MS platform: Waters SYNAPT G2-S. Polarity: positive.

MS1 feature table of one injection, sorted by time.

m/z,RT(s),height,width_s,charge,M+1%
149.096,308,1.9e3,16,-,-
137.060,308,1.5e3,16,-,-
411.197,308,1.4e3,20,-,-
116.976,308,4.5e2,40,-,-
179.918,308,4.4e2,76,-,-
435.161,308,3.9e2,36,-,-
413.085,312,2.5e3,12,-,-
431.189,312,2.0e3,16,-,-
391.103,312,1.7e3,20,-,-
218.928,312,1.1e3,129,-,-
144.992,312,9.1e2,81,-,-
357.151,312,7.6e2,40,-,-
208.944,312,7.6e2,105,-,-
184.885,312,3.9e2,51,-,-
409.183,317,2.1e3,16,-,-
125.987,317,1.5e3,88,-,-
151.923,317,1.3e3,118,-,-
126.972,317,1.2e3,198,-,-
236.939,317,1.0e3,84,-,-
117.935,317,9.8e2,126,-,-
191.941,317,8.2e2,64,-,-
167.918,317,8.0e2,96,-,-
192.949,317,4.4e2,68,-,-
236.168,317,3.0e2,28,-,-
137.988,320,3.4e3,195,-,-
207.102,320,3.1e3,16,-,-
283.164,320,3.0e3,12,-,-
271.206,320,2.9e3,20,-,-
299.201,320,2.3e3,23,-,-
233.078,320,1.4e3,16,-,-
505.239,320,1.3e3,35,-,-
131.951,320,5.4e2,80,-,-
181.933,320,4.7e2,61,-,-
282.222,320,4.3e2,49,-,-
269.910,320,3.8e2,28,-,-
125.097,325,3.1e3,20,-,-
158.962,325,8.5e2,93,-,-
143.107,325,8.2e2,23,-,-
149.023,325,7.9e2,12,-,-
286.921,325,4.1e2,20,-,-
